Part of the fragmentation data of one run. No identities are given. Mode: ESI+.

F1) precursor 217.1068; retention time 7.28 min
# ++++, above 60% of base peak
155.070, 173.081
# +++, 25-60%
111.044, 217.106
# ++, 5-25%
69.070, 83.049, 89.060, 96.961, 101.060, 111.117, 174.084, 199.096
# +, below 5%
55.054, 85.065, 128.950, 129.054, 156.073

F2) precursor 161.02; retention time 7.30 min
# ++++, above 60% of base peak
75.026, 113.964, 118.032
# +++, 25-60%
84.960, 92.052, 133.065
# ++, 5-25%
56.942, 72.937, 74.042, 97.969, 98.961, 99.969, 101.060, 117.070, 119.031, 125.986, 136.042, 141.959

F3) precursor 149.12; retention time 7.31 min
# ++++, above 60% of base peak
73.065
# +++, 25-60%
59.049, 121.028, 132.004
# ++, 5-25%
89.940, 93.033, 96.033, 104.009, 105.033, 122.019, 130.966
# +, below 5%
74.068, 131.049

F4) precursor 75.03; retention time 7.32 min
# ++++, above 60% of base peak
75.026
# +++, 25-60%
56.965, 57.034, 62.990
# ++, 5-25%
60.930, 64.008

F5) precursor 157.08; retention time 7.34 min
# ++++, above 60% of base peak
115.964, 157.083
# +++, 25-60%
56.965
# ++, 5-25%
69.070, 74.937, 75.026, 78.997, 93.070, 95.085, 97.065, 106.992, 111.968, 113.964, 139.076, 139.112
# +, below 5%
55.054, 102.091, 111.080

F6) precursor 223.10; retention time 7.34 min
# ++++, above 60% of base peak
149.023
# +++, 25-60%
69.033, 126.018
# ++, 5-25%
99.044, 129.138, 141.959, 151.039, 177.054, 178.049, 179.034, 196.060, 207.028
# +, below 5%
95.049, 98.023, 113.964, 123.044, 182.008, 206.044

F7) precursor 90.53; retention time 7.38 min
# ++++, above 60% of base peak
56.965
# ++, 5-25%
61.007, 65.039, 70.012, 72.081, 72.937
# +, below 5%
70.980

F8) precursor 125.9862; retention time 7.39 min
# ++++, above 60% of base peak
81.070, 84.960
# +++, 25-60%
79.054, 109.101
# ++, 5-25%
56.965, 67.054, 67.935, 69.070, 81.033, 83.049, 84.938, 85.945, 89.940, 107.085, 108.961, 109.028, 109.065, 111.021

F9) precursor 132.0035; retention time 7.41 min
# ++++, above 60% of base peak
72.937, 113.964, 115.964
# +++, 25-60%
75.026, 88.004, 117.959
# ++, 5-25%
73.065, 78.999, 79.997, 87.044, 89.002, 90.948, 98.961, 105.070, 127.979

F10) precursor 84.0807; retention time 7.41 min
# ++++, above 60% of base peak
55.054, 84.081
# +++, 25-60%
50.985, 63.001, 67.054

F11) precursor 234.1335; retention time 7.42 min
# ++++, above 60% of base peak
217.107
# +++, 25-60%
111.044, 155.070, 173.081
# ++, 5-25%
100.112, 101.060, 163.005, 189.020, 199.097, 207.031, 218.110
# +, below 5%
83.049, 116.963, 174.085

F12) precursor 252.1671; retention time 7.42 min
# ++++, above 60% of base peak
120.057, 149.023
# ++, 5-25%
59.049, 66.915, 75.026, 95.085, 121.060, 150.027, 163.075, 194.940, 228.911

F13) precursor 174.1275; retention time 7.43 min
# ++++, above 60% of base peak
132.003, 174.128
# ++, 5-25%
67.054, 81.070, 83.049, 94.965, 95.085, 104.008, 109.101, 111.044, 113.940, 113.964, 122.019, 126.955, 130.966, 132.081, 133.929, 133.949

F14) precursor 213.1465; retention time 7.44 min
# ++++, above 60% of base peak
84.960, 154.967
# +++, 25-60%
113.940, 131.930, 131.951, 213.146
# ++, 5-25%
69.070, 77.038, 85.945, 93.070, 108.961, 121.101, 125.986, 126.972, 139.003, 141.001, 161.023, 170.028

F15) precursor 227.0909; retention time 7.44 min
# ++++, above 60% of base peak
145.929, 163.940
# +++, 25-60%
96.961, 128.950
# ++, 5-25%
55.935, 73.945, 99.969, 101.964, 105.934, 113.964, 114.971, 117.934, 135.945, 141.958, 143.959, 177.956, 181.050, 186.955

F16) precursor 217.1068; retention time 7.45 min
# ++++, above 60% of base peak
155.070, 173.081
# +++, 25-60%
111.044, 217.106
# ++, 5-25%
55.054, 69.070, 83.049, 101.060, 111.116, 128.950, 156.073, 199.096
# +, below 5%
89.023, 89.059, 96.961, 129.054, 157.966, 174.084

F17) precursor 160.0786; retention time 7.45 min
# ++++, above 60% of base peak
75.026, 113.963, 118.032
# +++, 25-60%
92.052
# ++, 5-25%
56.942, 72.937, 74.042, 97.969, 106.032, 127.979, 133.064, 136.042, 141.958
# +, below 5%
55.934, 93.036, 96.961, 117.959, 160.079

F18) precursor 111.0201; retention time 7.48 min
# ++++, above 60% of base peak
56.965, 61.007, 70.013, 88.004
# +++, 25-60%
72.937, 78.999, 79.018, 89.002
# ++, 5-25%
69.070, 77.999, 79.996, 87.004, 97.009, 98.961
# +, below 5%
77.020, 90.948, 91.054, 93.070

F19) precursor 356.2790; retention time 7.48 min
# ++++, above 60% of base peak
161.096, 249.185
# +++, 25-60%
176.119, 177.091
# ++, 5-25%
118.078, 162.099, 175.111, 250.189
# +, below 5%
133.102, 160.125, 178.094

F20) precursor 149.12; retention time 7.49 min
# ++++, above 60% of base peak
73.065
# +++, 25-60%
59.049, 121.028, 132.003
# ++, 5-25%
65.038, 74.068, 89.940, 96.033, 104.008, 105.033, 122.019, 130.966
# +, below 5%
87.028, 87.044, 113.963, 131.049

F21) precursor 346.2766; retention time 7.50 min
# ++++, above 60% of base peak
75.026
# +++, 25-60%
286.219
# ++, 5-25%
93.037, 117.073, 287.221, 304.230
# +, below 5%
89.042, 230.211, 242.230

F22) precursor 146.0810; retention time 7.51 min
# ++++, above 60% of base peak
100.075, 128.951, 146.081
# +++, 25-60%
96.961, 104.009, 105.954, 122.019, 124.015
# ++, 5-25%
55.935, 70.958, 73.065, 82.065, 102.037, 103.955, 106.004, 114.971, 121.966, 123.964

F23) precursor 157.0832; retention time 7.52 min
# ++++, above 60% of base peak
115.964, 157.083
# +++, 25-60%
74.937
# ++, 5-25%
56.965, 69.070, 78.997, 81.070, 93.070, 95.085, 97.064, 97.953, 106.992, 111.080, 111.968, 113.964, 121.101, 139.075, 139.111

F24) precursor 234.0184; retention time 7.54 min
# ++++, above 60% of base peak
217.107
# +++, 25-60%
155.070, 173.081
# ++, 5-25%
83.049, 100.112, 111.044, 189.020, 199.096

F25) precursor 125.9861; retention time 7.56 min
# ++++, above 60% of base peak
84.960
# +++, 25-60%
81.070, 109.101
# ++, 5-25%
56.965, 67.054, 67.935, 69.070, 79.054, 81.033, 83.049, 84.937, 85.945, 89.940, 107.085, 108.961, 109.028, 109.065, 111.020

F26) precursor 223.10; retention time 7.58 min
# ++++, above 60% of base peak
149.023
# ++, 5-25%
129.138, 141.958, 177.054
# +, below 5%
69.034, 113.964, 150.027

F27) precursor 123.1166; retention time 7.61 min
# ++++, above 60% of base peak
61.007, 70.013
# +++, 25-60%
56.965, 79.018
# ++, 5-25%
77.020, 79.054, 81.070, 86.025
# +, below 5%
67.054, 70.980, 88.023, 95.049, 95.085, 123.117

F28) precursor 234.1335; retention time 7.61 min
# ++++, above 60% of base peak
217.107
# +++, 25-60%
111.044, 155.070, 173.081
# ++, 5-25%
83.049, 100.112, 101.059, 113.963, 189.020, 199.097, 207.031, 218.111
# +, below 5%
75.026, 117.971, 144.994, 163.005, 174.084

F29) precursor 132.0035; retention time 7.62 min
# ++++, above 60% of base peak
72.937, 113.964, 115.964
# +++, 25-60%
75.026, 78.999, 88.004, 117.959
# ++, 5-25%
73.065, 79.997, 87.044, 89.002, 90.948, 98.961, 105.070, 127.979
# +, below 5%
70.013, 83.997, 100.957

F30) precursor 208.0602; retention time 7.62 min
# ++++, above 60% of base peak
84.960
# +++, 25-60%
208.060
# ++, 5-25%
59.049, 73.065, 125.986

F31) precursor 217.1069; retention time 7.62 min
# ++++, above 60% of base peak
155.070, 173.081, 217.106
# +++, 25-60%
111.044
# ++, 5-25%
69.070, 83.049, 89.059, 101.060, 111.116, 199.096
# +, below 5%
55.054, 96.961, 128.950, 156.073, 157.966, 174.084

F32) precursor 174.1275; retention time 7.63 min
# ++++, above 60% of base peak
132.003, 174.128
# ++, 5-25%
67.054, 83.049, 94.965, 104.008, 109.101, 111.044, 113.964, 115.939, 122.019, 126.955, 130.966, 132.081, 133.007, 133.928, 150.014
# +, below 5%
155.070

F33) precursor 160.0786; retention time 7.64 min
# ++++, above 60% of base peak
75.026, 113.964, 118.032
# +++, 25-60%
92.052
# ++, 5-25%
56.942, 72.937, 74.042, 97.969, 133.065, 136.042, 141.958
# +, below 5%
93.037, 96.961, 101.060, 117.072, 117.959, 127.979, 128.951

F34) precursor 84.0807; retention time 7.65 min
# ++++, above 60% of base peak
84.081
# +++, 25-60%
67.054
# ++, 5-25%
55.054, 75.958

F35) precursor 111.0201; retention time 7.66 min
# ++++, above 60% of base peak
56.965, 61.007, 70.013, 88.004
# +++, 25-60%
77.999, 78.999, 79.018, 87.004, 89.002
# ++, 5-25%
69.070, 72.937, 79.996, 90.947, 93.070, 97.009, 97.953, 98.961
# +, below 5%
95.012

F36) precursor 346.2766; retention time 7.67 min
# ++++, above 60% of base peak
75.026
# +++, 25-60%
286.219
# ++, 5-25%
93.037, 117.073, 287.222, 304.231
# +, below 5%
230.211, 242.227

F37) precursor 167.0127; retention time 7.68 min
# ++++, above 60% of base peak
84.960
# ++, 5-25%
73.065, 105.963, 111.020, 124.956, 125.986, 142.967, 149.023
# +, below 5%
59.049, 85.945, 108.961, 126.972

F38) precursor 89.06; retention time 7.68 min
# ++++, above 60% of base peak
61.029, 72.044
# +++, 25-60%
56.965, 70.065, 72.081
# ++, 5-25%
89.060

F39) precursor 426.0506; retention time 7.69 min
# ++++, above 60% of base peak
246.992, 343.997
# +++, 25-60%
223.976
# ++, 5-25%
237.955, 247.995, 314.993, 316.002, 345.000

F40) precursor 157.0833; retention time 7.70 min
# ++++, above 60% of base peak
115.964, 157.083
# ++, 5-25%
56.965, 69.070, 74.937, 75.026, 78.997, 81.070, 93.070, 95.085, 97.065, 106.992, 111.080, 111.968, 113.963, 139.112
# +, below 5%
97.101, 102.091

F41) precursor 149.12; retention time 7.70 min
# ++++, above 60% of base peak
73.065
# +++, 25-60%
59.049, 121.028, 132.003
# ++, 5-25%
89.940, 96.033, 104.008, 105.033, 122.019, 130.966
# +, below 5%
65.038, 74.068, 87.044, 93.033, 112.956, 113.963

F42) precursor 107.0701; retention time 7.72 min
# ++++, above 60% of base peak
79.054, 91.054
# ++, 5-25%
56.965, 86.963, 93.057, 105.070

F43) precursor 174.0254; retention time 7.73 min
# ++++, above 60% of base peak
132.003
# +++, 25-60%
130.966
# ++, 5-25%
67.054, 81.070, 83.049, 95.085, 97.065, 104.009, 109.101, 111.044, 113.964, 122.019, 131.085, 132.081, 133.007, 133.927, 150.015, 155.070

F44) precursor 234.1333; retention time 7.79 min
# ++++, above 60% of base peak
217.107
# +++, 25-60%
155.070, 173.080
# ++, 5-25%
100.112, 101.060, 111.044, 113.964, 123.044, 150.031, 151.039, 189.020, 199.096, 207.031, 217.990, 218.110
# +, below 5%
83.049, 144.994, 194.973

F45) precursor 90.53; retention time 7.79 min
# ++++, above 60% of base peak
56.965
# ++, 5-25%
65.039, 70.012, 72.081, 72.937
# +, below 5%
61.007, 70.980, 79.018

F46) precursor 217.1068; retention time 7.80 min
# ++++, above 60% of base peak
155.070, 173.081, 217.106
# +++, 25-60%
111.044
# ++, 5-25%
69.070, 83.049, 89.059, 101.060, 111.117, 156.073, 174.084, 199.096
# +, below 5%
55.054, 127.075, 174.025

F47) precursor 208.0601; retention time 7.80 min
# ++++, above 60% of base peak
208.060
# +++, 25-60%
84.960
# ++, 5-25%
69.033, 73.065, 110.024, 125.986, 126.018
# +, below 5%
59.049, 81.033, 100.039, 144.029, 149.059, 152.070

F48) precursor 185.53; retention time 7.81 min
# ++++, above 60% of base peak
84.960, 99.969
# +++, 25-60%
98.961, 117.980, 125.986
# ++, 5-25%
69.045, 75.026, 93.070, 100.967, 107.086, 114.956, 115.964, 121.101, 139.988, 143.064, 143.959, 149.132, 167.098

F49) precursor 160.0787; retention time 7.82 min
# ++++, above 60% of base peak
75.026, 113.964, 118.032
# +++, 25-60%
92.052
# ++, 5-25%
56.942, 72.937, 74.042, 93.036, 97.969, 133.065, 136.042, 141.958
# +, below 5%
55.934, 76.025, 117.071, 127.979, 128.951, 160.079

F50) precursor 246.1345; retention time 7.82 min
# ++++, above 60% of base peak
174.025, 246.134
# +++, 25-60%
151.039, 160.991, 165.020, 183.030
# ++, 5-25%
139.039, 156.015, 179.002, 209.012
# +, below 5%
123.044, 181.034, 191.002, 204.088

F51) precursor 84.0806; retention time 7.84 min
# ++++, above 60% of base peak
56.050, 84.080

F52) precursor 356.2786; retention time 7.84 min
# ++++, above 60% of base peak
161.096, 249.185
# +++, 25-60%
176.119, 177.091
# ++, 5-25%
118.078, 160.124, 162.100, 175.112, 250.188

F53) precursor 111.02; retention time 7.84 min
# ++++, above 60% of base peak
56.965, 61.007, 70.013
# +++, 25-60%
78.999, 79.018, 88.004
# ++, 5-25%
69.070, 70.980, 72.937, 77.999, 79.996, 87.004, 89.002, 93.070, 98.961
# +, below 5%
82.997, 83.997, 97.009

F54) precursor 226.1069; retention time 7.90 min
# ++++, above 60% of base peak
208.060
# +++, 25-60%
99.969, 143.959, 149.060, 151.039, 174.025
# ++, 5-25%
98.961, 114.956, 115.964, 117.980, 131.049, 139.039, 160.991, 165.020, 179.001, 191.070, 209.064, 209.081

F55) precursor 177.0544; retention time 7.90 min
# ++++, above 60% of base peak
149.023
# ++, 5-25%
55.935, 75.026, 96.961, 114.971, 117.935, 118.032, 128.950, 135.945, 150.027
# +, below 5%
113.963, 120.081

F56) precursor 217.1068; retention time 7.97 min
# ++++, above 60% of base peak
155.070, 173.081, 217.106
# +++, 25-60%
111.044
# ++, 5-25%
69.070, 83.049, 101.060, 156.073, 174.084, 199.097
# +, below 5%
55.054, 89.059, 111.116, 129.054

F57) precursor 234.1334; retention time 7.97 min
# ++++, above 60% of base peak
217.107
# +++, 25-60%
155.070, 173.081
# ++, 5-25%
83.049, 100.112, 101.060, 111.044, 163.005, 189.020, 199.096, 218.109
# +, below 5%
207.031

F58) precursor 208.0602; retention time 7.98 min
# ++++, above 60% of base peak
208.060
# +++, 25-60%
84.960
# ++, 5-25%
69.034, 110.024, 125.986, 126.019
# +, below 5%
59.049, 73.065, 81.033, 95.085, 100.039, 131.049, 137.059, 144.029, 149.060, 152.070, 162.054

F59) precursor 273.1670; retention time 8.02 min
# ++++, above 60% of base peak
273.166
# +++, 25-60%
194.940
# ++, 5-25%
96.961, 103.054, 123.044, 128.950, 158.961

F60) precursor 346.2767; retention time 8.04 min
# ++++, above 60% of base peak
75.026
# +++, 25-60%
286.219
# ++, 5-25%
93.036, 117.073, 287.222, 304.229

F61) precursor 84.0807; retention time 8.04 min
# ++++, above 60% of base peak
84.081
# +++, 25-60%
56.050

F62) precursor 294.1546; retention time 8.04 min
# ++++, above 60% of base peak
157.049
# +++, 25-60%
115.039
# ++, 5-25%
129.018
# +, below 5%
105.018, 158.052

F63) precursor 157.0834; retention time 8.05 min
# ++++, above 60% of base peak
115.964, 157.083
# +++, 25-60%
56.965
# ++, 5-25%
69.070, 74.938, 78.997, 93.070, 97.065, 106.992, 111.080, 111.968, 113.963
# +, below 5%
81.070, 97.953, 97.991, 98.961, 139.075, 139.111

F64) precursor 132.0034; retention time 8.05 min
# ++++, above 60% of base peak
72.937, 113.964, 115.964
# +++, 25-60%
75.026, 78.999, 88.004, 117.959
# ++, 5-25%
73.065, 79.997, 87.044, 89.002, 90.948, 98.961, 105.070
# +, below 5%
91.054, 97.009, 100.014, 129.980

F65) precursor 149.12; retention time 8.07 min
# ++++, above 60% of base peak
73.065
# +++, 25-60%
59.049, 121.028, 132.004
# ++, 5-25%
89.940, 96.033, 104.009, 105.033, 122.019, 130.966
# +, below 5%
74.068, 87.028, 87.044, 93.033, 131.049

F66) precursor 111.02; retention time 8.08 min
# ++++, above 60% of base peak
56.965, 61.007, 70.012, 88.004
# +++, 25-60%
77.999, 78.999, 79.018, 89.002
# ++, 5-25%
69.070, 72.937, 77.020, 79.996, 87.004, 90.947, 93.070, 95.012, 98.961
# +, below 5%
82.996

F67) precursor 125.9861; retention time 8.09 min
# ++++, above 60% of base peak
81.070, 84.960
# +++, 25-60%
79.054, 109.101
# ++, 5-25%
67.054, 67.935, 81.033, 83.049, 84.937, 85.064, 85.946, 107.085, 108.961, 109.028, 109.065, 111.020
# +, below 5%
56.965, 71.049

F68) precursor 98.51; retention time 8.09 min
# ++++, above 60% of base peak
56.965
# +++, 25-60%
61.007, 70.013, 72.937, 81.070, 87.004
# ++, 5-25%
71.049, 77.999, 79.018, 79.054, 88.004, 90.948
# +, below 5%
68.993, 78.999, 82.997

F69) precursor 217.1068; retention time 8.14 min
# ++++, above 60% of base peak
155.070, 173.081, 217.106
# +++, 25-60%
83.049, 111.044
# ++, 5-25%
55.054, 69.070, 101.060, 199.096
# +, below 5%
89.059, 96.961, 111.117, 127.075, 157.965, 174.084

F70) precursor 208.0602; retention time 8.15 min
# ++++, above 60% of base peak
84.960
# +++, 25-60%
208.060
# ++, 5-25%
59.049, 73.065, 125.986
# +, below 5%
69.033, 110.023

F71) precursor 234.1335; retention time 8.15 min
# ++++, above 60% of base peak
217.107
# +++, 25-60%
155.070, 173.080
# ++, 5-25%
83.049, 100.112, 101.060, 111.044, 144.994, 163.005, 189.021, 199.096, 207.031
# +, below 5%
179.107, 218.110

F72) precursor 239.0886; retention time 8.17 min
# ++++, above 60% of base peak
105.033, 163.075
# +++, 25-60%
59.049, 239.089
# ++, 5-25%
149.060
# +, below 5%
89.060, 91.054, 95.987, 199.062, 215.188

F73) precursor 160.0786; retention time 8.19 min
# ++++, above 60% of base peak
75.026, 113.963, 118.032
# +++, 25-60%
92.052
# ++, 5-25%
72.937, 74.042, 97.969, 127.979, 133.065, 136.042, 141.958
# +, below 5%
56.942, 87.044, 93.036, 115.039, 117.071, 117.959, 128.950

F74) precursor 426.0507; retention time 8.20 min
# ++++, above 60% of base peak
246.992, 343.997
# +++, 25-60%
223.976
# ++, 5-25%
139.039, 237.956, 314.993, 316.003
# +, below 5%
247.996, 345.002

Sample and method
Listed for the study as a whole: Bacteria, Fungi
MS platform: Q Exactive Plus
Sample: material: surface swab extract (ethanol) of wetted wood coupon; extract: ethanol swab extract; method: reverse phase LC-MS/MS, Q Exactive Plus
Project: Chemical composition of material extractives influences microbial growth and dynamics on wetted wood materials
